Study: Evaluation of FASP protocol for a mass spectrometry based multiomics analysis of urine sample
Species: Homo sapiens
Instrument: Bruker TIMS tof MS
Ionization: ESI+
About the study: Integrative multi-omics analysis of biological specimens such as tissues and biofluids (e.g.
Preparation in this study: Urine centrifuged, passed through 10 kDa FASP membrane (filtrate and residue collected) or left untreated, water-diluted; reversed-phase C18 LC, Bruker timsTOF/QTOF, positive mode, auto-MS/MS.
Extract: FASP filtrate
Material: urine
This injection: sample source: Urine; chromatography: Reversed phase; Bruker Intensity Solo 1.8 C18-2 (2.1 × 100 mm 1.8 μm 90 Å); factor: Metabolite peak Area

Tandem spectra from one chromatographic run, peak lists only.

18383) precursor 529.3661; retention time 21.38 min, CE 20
<447.063, 29>
<440.872, 27>
<428.499, 15>
<416.686, 15>
<415.353, 15>
<375.063, 47>
<359.198, 37>
<291.229, 54>
<280.236, 15>
<266.218, 15>
<265.096, 15>
<245.787, 15>
<192.869, 15>
<121.064, 64>
<119.047, 75>
<104.059, 85>
<77.983, 15>
<57.069, 100>

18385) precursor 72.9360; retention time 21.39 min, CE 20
<72.936, 51>
<63.571, 4>
<61.926, 4>
<57.160, 4>
<55.933, 100>
<47.940, 4>
<41.422, 4>
<40.573, 4>

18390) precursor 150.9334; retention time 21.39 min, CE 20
<133.122, 32>
<90.901, 100>
<82.024, 32>
<48.043, 32>

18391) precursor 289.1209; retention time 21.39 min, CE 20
<289.121, 90>
<281.134, 12>
<222.969, 12>
<212.966, 62>
<188.982, 66>
<136.060, 52>
<125.003, 74>
<115.965, 55>
<60.984, 38>
<55.934, 25>
<53.938, 77>
<53.038, 100>

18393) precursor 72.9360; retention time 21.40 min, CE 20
<72.935, 27>
<56.964, 5>
<56.934, 5>
<55.933, 100>
<45.032, 5>

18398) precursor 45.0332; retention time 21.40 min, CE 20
<40.912, 100>

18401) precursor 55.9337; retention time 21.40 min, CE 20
<55.934, 100>
<53.104, 2>
<52.967, 2>
<43.635, 2>
<40.357, 2>

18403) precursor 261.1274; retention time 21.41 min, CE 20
<261.128, 59>
<219.136, 39>
<200.974, 40>
<199.013, 41>
<185.935, 11>
<162.989, 74>
<159.980, 24>
<159.145, 11>
<144.977, 34>
<119.917, 11>
<88.950, 32>
<56.942, 100>
<46.076, 11>

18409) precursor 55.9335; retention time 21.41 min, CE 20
<55.934, 100>

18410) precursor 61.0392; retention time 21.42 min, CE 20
<58.338, 24>
<52.766, 24>
<45.032, 24>
<43.983, 100>

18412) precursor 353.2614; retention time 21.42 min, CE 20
<296.054, 21>
<272.927, 23>
<272.904, 23>
<268.929, 35>
<266.982, 18>
<252.016, 25>
<232.889, 23>
<209.242, 9>
<204.897, 31>
<176.829, 67>
<153.844, 9>
<140.871, 48>
<131.003, 44>
<128.869, 33>
<61.041, 38>
<56.942, 41>
<48.051, 9>
<45.033, 100>

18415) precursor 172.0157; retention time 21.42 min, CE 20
<165.719, 21>
<158.183, 21>
<148.396, 21>
<124.360, 21>
<97.189, 21>
<89.418, 21>
<77.358, 21>
<68.532, 21>
<66.407, 21>
<59.101, 21>
<58.918, 21>
<57.069, 100>
<50.816, 21>
<50.193, 21>

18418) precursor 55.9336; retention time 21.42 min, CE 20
<55.934, 100>
<53.939, 15>
<53.619, 5>
<46.407, 5>
<44.418, 5>
<42.766, 5>

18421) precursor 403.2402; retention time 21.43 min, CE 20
<403.242, 100>
<376.339, 9>
<346.016, 33>
<344.718, 9>
<313.781, 41>
<259.889, 9>
<240.143, 9>
<221.053, 9>
<215.024, 10>
<171.956, 9>
<171.890, 9>
<138.067, 9>
<133.147, 9>
<55.054, 36>
<45.943, 9>
<45.037, 37>

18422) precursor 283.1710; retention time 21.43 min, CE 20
<258.876, 17>
<248.241, 20>
<239.147, 18>
<145.108, 10>
<142.809, 5>
<138.940, 5>
<102.618, 5>
<91.189, 5>
<90.085, 5>
<89.273, 5>
<88.907, 5>
<84.820, 5>
<63.377, 5>
<62.690, 5>
<57.070, 16>
<55.053, 25>
<55.015, 21>
<45.033, 100>

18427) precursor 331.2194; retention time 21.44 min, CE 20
<331.222, 100>
<313.271, 21>
<271.854, 7>
<269.993, 18>
<246.979, 9>
<241.951, 28>
<228.062, 7>
<210.971, 73>
<199.207, 7>
<179.864, 36>
<177.993, 28>
<164.988, 15>
<147.875, 37>
<81.072, 33>
<75.075, 7>
<73.084, 7>
<55.934, 49>

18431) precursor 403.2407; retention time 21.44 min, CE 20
<403.242, 100>
<384.043, 18>
<376.436, 9>
<372.780, 45>
<344.800, 48>
<344.287, 10>
<309.721, 10>
<309.704, 9>
<278.209, 9>
<224.834, 35>
<199.153, 9>
<170.939, 44>
<159.935, 39>
<119.882, 9>
<107.982, 9>
<55.936, 25>
<43.053, 29>

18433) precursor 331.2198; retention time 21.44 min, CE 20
<331.221, 100>
<251.071, 4>
<226.966, 14>
<207.875, 18>
<201.925, 15>
<167.915, 11>
<166.947, 8>
<166.932, 27>
<157.939, 16>
<150.912, 19>
<140.177, 3>
<138.962, 16>
<138.940, 3>
<136.062, 7>
<129.101, 3>
<70.021, 3>
<57.934, 9>
<55.934, 36>

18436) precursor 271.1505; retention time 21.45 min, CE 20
<256.925, 13>
<254.247, 63>
<215.084, 75>
<150.936, 57>
<149.935, 54>
<138.067, 13>
<132.922, 82>
<107.928, 91>
<101.007, 13>
<96.932, 79>
<89.964, 100>
<45.035, 85>

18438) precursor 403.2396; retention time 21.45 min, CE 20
<403.238, 100>
<345.844, 12>
<344.187, 14>
<310.690, 5>
<301.964, 20>
<295.769, 11>
<290.337, 23>
<281.057, 15>
<277.100, 13>
<245.256, 5>
<215.868, 28>
<201.949, 24>
<166.185, 5>
<161.102, 5>
<133.100, 22>
<128.101, 13>
<109.927, 5>
<43.992, 5>

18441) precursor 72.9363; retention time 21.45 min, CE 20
<72.936, 74>
<70.305, 3>
<61.975, 3>
<56.945, 13>
<55.934, 100>
<51.906, 3>
<51.022, 3>
<42.060, 3>

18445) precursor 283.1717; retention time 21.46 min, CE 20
<240.022, 22>
<214.890, 29>
<209.185, 22>
<194.269, 14>
<167.679, 25>
<164.981, 30>
<161.987, 42>
<128.105, 29>
<115.964, 13>
<83.107, 25>
<83.083, 47>
<71.084, 54>
<67.053, 44>
<58.073, 45>
<57.068, 56>
<56.941, 17>
<55.053, 44>
<45.034, 100>

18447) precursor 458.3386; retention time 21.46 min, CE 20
<441.318, 40>
<412.878, 36>
<411.875, 8>
<389.424, 8>
<306.930, 32>
<301.898, 22>
<279.032, 8>
<276.016, 8>
<271.154, 28>
<255.280, 8>
<247.203, 34>
<230.137, 8>
<227.801, 8>
<191.962, 8>
<169.852, 8>
<133.903, 8>
<53.930, 8>
<45.033, 100>

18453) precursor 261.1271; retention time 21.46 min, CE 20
<261.127, 47>
<249.721, 13>
<243.761, 13>
<226.167, 13>
<217.884, 60>
<130.978, 54>
<128.933, 100>
<72.938, 78>
<55.935, 56>

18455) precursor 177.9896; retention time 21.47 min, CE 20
<147.181, 13>
<108.050, 13>
<90.085, 13>
<74.953, 68>
<73.941, 77>
<62.961, 13>
<57.069, 100>
<56.964, 32>
<55.935, 13>

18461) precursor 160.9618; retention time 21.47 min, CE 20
<154.047, 29>
<88.583, 74>
<84.634, 29>
<70.727, 29>
<63.541, 29>
<56.940, 68>
<55.934, 100>
<49.537, 29>
<43.593, 29>

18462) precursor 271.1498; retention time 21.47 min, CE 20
<254.241, 28>
<242.245, 53>
<213.034, 28>
<213.001, 88>
<210.962, 97>
<180.913, 90>
<168.943, 68>
<152.937, 40>
<151.950, 63>
<150.934, 30>
<133.908, 92>
<132.921, 33>
<131.971, 53>
<123.947, 58>
<116.961, 42>
<100.074, 100>
<66.941, 15>
<59.067, 57>

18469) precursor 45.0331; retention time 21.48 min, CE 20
<42.070, 100>

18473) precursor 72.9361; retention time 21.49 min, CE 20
<72.934, 16>
<67.601, 5>
<63.747, 5>
<61.491, 5>
<57.934, 21>
<55.934, 100>
<54.948, 23>
<49.279, 5>
<45.033, 27>

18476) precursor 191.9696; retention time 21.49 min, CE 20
<189.047, 18>
<128.146, 18>
<127.904, 18>
<84.044, 18>
<74.953, 100>

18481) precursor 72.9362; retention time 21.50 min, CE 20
<72.936, 26>
<57.932, 5>
<55.934, 100>
<54.935, 4>

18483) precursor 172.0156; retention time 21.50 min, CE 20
<143.121, 22>
<119.834, 22>
<89.071, 100>
<55.933, 67>

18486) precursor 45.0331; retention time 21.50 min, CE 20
<43.228, 100>

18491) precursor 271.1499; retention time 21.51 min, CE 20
<254.244, 44>
<245.953, 23>
<193.000, 70>
<183.806, 10>
<178.916, 19>
<168.866, 45>
<167.917, 42>
<150.911, 49>
<147.989, 20>
<133.909, 73>
<108.913, 34>
<102.946, 36>
<78.067, 10>
<72.937, 41>
<71.928, 40>
<65.942, 45>
<57.070, 49>
<55.934, 100>

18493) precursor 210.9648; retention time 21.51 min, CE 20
<157.815, 14>
<151.079, 100>
<131.084, 14>
<107.089, 14>
<105.969, 14>
<97.930, 48>
<81.073, 14>
<73.036, 29>
<45.032, 83>

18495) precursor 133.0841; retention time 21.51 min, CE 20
<115.008, 18>
<113.358, 18>
<109.181, 18>
<108.260, 18>
<104.268, 18>
<84.355, 18>
<72.936, 51>
<50.013, 100>

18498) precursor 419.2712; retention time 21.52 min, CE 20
<419.272, 100>
<377.913, 16>
<340.823, 11>
<332.867, 12>
<293.053, 13>
<286.898, 7>
<268.026, 13>
<263.903, 20>
<249.858, 15>
<213.983, 3>
<210.859, 18>
<193.015, 20>
<190.988, 3>
<153.863, 13>
<114.890, 3>
<86.103, 21>
<83.012, 3>
<71.085, 23>

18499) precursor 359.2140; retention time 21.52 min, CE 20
<339.086, 20>
<323.796, 20>
<318.697, 20>
<298.147, 37>
<296.930, 52>
<295.939, 65>
<283.222, 20>
<268.795, 46>
<248.017, 93>
<220.877, 26>
<220.829, 20>
<203.058, 20>
<166.931, 72>
<153.844, 20>
<98.984, 85>
<90.001, 20>
<55.933, 100>
<44.073, 20>

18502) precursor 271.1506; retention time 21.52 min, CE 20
<254.247, 46>
<223.114, 39>
<210.937, 75>
<209.940, 39>
<200.999, 71>
<194.002, 56>
<167.945, 86>
<166.929, 68>
<161.182, 15>
<156.888, 61>
<149.936, 83>
<145.965, 76>
<132.923, 93>
<127.864, 49>
<109.926, 97>
<104.901, 15>
<55.933, 64>
<41.049, 100>

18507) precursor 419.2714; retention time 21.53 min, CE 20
<419.270, 100>
<359.217, 18>
<342.892, 20>
<339.683, 7>
<335.153, 7>
<316.216, 7>
<305.979, 25>
<298.864, 7>
<266.844, 18>
<263.706, 7>
<201.181, 7>
<177.055, 7>
<167.956, 7>
<112.047, 7>

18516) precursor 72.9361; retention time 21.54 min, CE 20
<72.935, 100>
<67.922, 4>
<65.888, 4>
<55.935, 43>
<55.248, 9>
<43.784, 4>

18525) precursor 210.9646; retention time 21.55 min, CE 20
<192.084, 17>
<176.938, 17>
<162.333, 17>
<155.408, 17>
<150.913, 54>
<149.939, 81>
<149.032, 17>
<136.814, 17>
<125.020, 100>
<113.962, 67>
<111.014, 17>
<84.032, 17>
<55.502, 17>

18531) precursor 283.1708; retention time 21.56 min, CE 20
<229.006, 29>
<168.072, 33>
<166.992, 49>
<159.965, 56>
<135.115, 55>
<133.082, 44>
<126.958, 43>
<118.922, 56>
<114.960, 44>
<95.073, 39>
<61.039, 62>
<57.069, 43>
<57.033, 54>
<55.933, 32>
<55.053, 62>
<45.751, 15>
<45.033, 39>
<45.021, 100>

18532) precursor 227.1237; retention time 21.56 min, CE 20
<191.847, 10>
<151.897, 10>
<134.030, 10>
<74.076, 10>
<43.029, 100>

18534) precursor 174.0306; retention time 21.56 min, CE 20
<164.789, 14>
<153.147, 14>
<132.734, 14>
<94.686, 14>
<55.932, 100>
<50.749, 14>

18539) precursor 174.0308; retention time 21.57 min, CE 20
<115.052, 75>
<114.959, 100>
<78.112, 18>
<72.937, 73>

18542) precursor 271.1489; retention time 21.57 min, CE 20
<254.246, 100>
<210.962, 35>
<206.924, 52>
<194.948, 38>
<163.975, 48>
<163.927, 36>
<162.924, 40>
<156.959, 34>
<152.933, 53>
<152.906, 28>
<150.935, 97>
<120.952, 51>
<107.929, 42>
<100.074, 43>
<96.935, 22>
<72.936, 20>
<57.068, 57>
<55.934, 40>

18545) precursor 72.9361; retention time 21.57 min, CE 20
<72.933, 16>
<62.275, 2>
<59.819, 2>
<56.525, 4>
<55.934, 100>
<42.958, 2>

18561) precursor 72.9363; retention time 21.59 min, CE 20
<72.937, 69>
<56.932, 31>
<55.934, 100>
<53.398, 4>
<49.598, 4>

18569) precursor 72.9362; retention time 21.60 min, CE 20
<72.937, 27>
<60.233, 2>
<58.655, 2>
<57.098, 2>
<56.948, 3>
<56.934, 6>
<56.648, 2>
<56.357, 2>
<55.933, 100>
<43.017, 10>
<40.589, 2>

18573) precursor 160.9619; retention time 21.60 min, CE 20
<157.267, 24>
<153.118, 24>
<145.119, 24>
<141.277, 24>
<133.037, 24>
<126.543, 24>
<119.877, 35>
<117.939, 24>
<106.942, 24>
<76.993, 24>
<76.113, 24>
<72.940, 68>
<71.950, 100>
<64.930, 24>
<63.988, 24>
<55.934, 89>

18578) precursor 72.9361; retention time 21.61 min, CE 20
<56.579, 4>
<55.934, 100>
<54.373, 3>

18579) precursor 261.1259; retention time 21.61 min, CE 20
<261.129, 100>
<241.067, 76>
<201.204, 39>
<188.002, 57>
<173.023, 37>
<168.854, 11>
<159.969, 46>
<159.943, 78>
<148.988, 62>
<141.957, 20>
<114.957, 35>
<113.963, 49>
<112.969, 43>
<97.863, 11>
<61.001, 11>
<55.933, 88>

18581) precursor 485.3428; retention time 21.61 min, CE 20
<359.228, 41>
<355.804, 35>
<315.166, 44>
<292.231, 39>
<271.147, 21>
<247.203, 13>
<228.746, 7>
<207.919, 39>
<164.088, 7>
<163.869, 19>
<147.078, 36>
<142.967, 7>
<121.114, 7>
<119.086, 18>
<113.069, 7>
<102.988, 7>
<85.119, 37>
<45.033, 100>

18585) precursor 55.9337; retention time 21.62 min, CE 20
<55.934, 100>
<40.987, 1>

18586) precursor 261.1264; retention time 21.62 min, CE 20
<261.129, 54>
<221.046, 38>
<201.020, 22>
<201.006, 47>
<177.953, 38>
<172.017, 19>
<159.967, 31>
<154.957, 23>
<153.953, 27>
<142.978, 57>
<141.957, 100>
<118.941, 26>
<111.971, 34>
<72.938, 31>
<72.042, 36>
<56.948, 27>
<55.936, 50>
<53.946, 34>

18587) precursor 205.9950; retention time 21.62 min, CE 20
<200.251, 17>
<187.115, 17>
<184.100, 17>
<179.062, 100>
<147.925, 17>
<144.934, 17>
<138.999, 17>
<132.966, 72>
<114.957, 50>
<103.947, 17>
<57.916, 17>
<46.028, 83>

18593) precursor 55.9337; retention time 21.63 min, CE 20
<55.934, 100>
<53.941, 4>
<45.678, 1>

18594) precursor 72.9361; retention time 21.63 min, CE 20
<68.795, 8>
<64.522, 8>
<61.383, 8>
<55.934, 100>
<54.935, 46>
<49.341, 8>

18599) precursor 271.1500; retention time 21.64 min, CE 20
<254.244, 95>
<239.990, 87>
<208.950, 100>
<142.038, 16>
<55.934, 69>
<41.038, 71>

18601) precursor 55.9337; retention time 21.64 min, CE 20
<55.934, 100>
<53.939, 9>

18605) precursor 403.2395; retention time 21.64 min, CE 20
<403.242, 76>
<395.799, 14>
<385.156, 14>
<331.878, 100>
<326.131, 14>
<312.323, 56>
<304.759, 68>
<242.306, 14>
<213.198, 14>
<182.078, 17>
<148.055, 14>
<100.997, 14>

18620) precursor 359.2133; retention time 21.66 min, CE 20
<341.865, 20>
<322.400, 20>
<308.955, 61>
<301.070, 86>
<293.761, 82>
<278.927, 52>
<254.884, 68>
<244.955, 84>
<235.882, 91>
<177.909, 100>
<172.860, 66>
<171.881, 20>
<135.891, 91>
<90.958, 20>
<79.990, 20>
<57.997, 20>

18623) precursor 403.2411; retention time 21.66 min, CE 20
<403.242, 100>
<345.884, 34>
<325.336, 7>
<324.373, 46>
<272.020, 7>
<265.870, 23>
<233.847, 7>
<206.245, 12>
<148.971, 7>
<88.907, 7>
<47.053, 7>

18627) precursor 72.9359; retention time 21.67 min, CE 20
<72.936, 24>
<69.475, 2>
<56.357, 2>
<55.934, 100>
<54.189, 3>
<51.204, 2>
<50.908, 2>

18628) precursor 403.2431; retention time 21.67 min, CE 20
<403.243, 100>
<359.208, 33>
<311.937, 26>
<310.152, 45>
<279.938, 57>
<260.941, 61>
<240.076, 14>
<185.960, 32>
<163.123, 11>
<156.889, 32>
<147.949, 45>
<140.858, 11>
<126.935, 11>
<116.981, 11>
<102.873, 11>
<65.957, 11>
<61.038, 88>
<60.089, 11>

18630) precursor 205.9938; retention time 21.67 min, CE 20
<200.785, 9>
<190.068, 9>
<162.089, 47>
<146.003, 54>
<118.936, 42>
<84.959, 100>
<72.933, 21>
<71.956, 37>
<59.019, 9>
<44.013, 49>

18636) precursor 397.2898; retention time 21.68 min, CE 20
<338.181, 21>
<337.179, 45>
<305.233, 7>
<302.975, 17>
<215.014, 23>
<205.892, 40>
<203.883, 25>
<193.927, 28>
<165.088, 38>
<127.863, 23>
<122.066, 41>
<121.061, 32>
<61.038, 41>
<55.933, 31>
<47.903, 6>
<45.956, 6>
<45.036, 34>
<43.053, 100>

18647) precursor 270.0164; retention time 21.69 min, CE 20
<236.262, 18>
<224.061, 76>
<186.113, 29>
<183.964, 18>
<178.908, 49>
<173.182, 18>
<150.880, 18>
<142.124, 18>
<132.902, 84>
<131.975, 18>
<131.001, 67>
<130.976, 67>
<123.954, 65>
<57.069, 100>
<55.936, 67>
<53.939, 98>

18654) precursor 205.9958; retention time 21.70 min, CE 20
<179.367, 18>
<150.953, 76>
<148.988, 64>
<140.247, 18>
<135.186, 18>
<112.218, 18>
<104.948, 100>
<104.656, 18>
<102.465, 18>
<80.757, 18>
<61.728, 18>
<53.635, 18>
<50.779, 18>

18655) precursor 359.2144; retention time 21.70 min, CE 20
<359.219, 44>
<347.848, 16>
<260.919, 40>
<240.877, 65>
<233.074, 49>
<204.868, 42>
<183.968, 16>
<172.863, 45>
<139.964, 16>
<126.972, 100>

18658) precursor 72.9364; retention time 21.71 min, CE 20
<72.937, 8>
<56.932, 4>
<55.933, 100>

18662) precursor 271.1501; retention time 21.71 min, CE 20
<237.733, 16>
<223.194, 16>
<178.879, 16>
<152.929, 62>
<132.900, 45>
<110.150, 16>
<100.075, 100>
<65.079, 16>
<61.039, 70>
<41.038, 66>

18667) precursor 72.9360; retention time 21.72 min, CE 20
<72.937, 22>
<55.934, 100>
<53.819, 3>
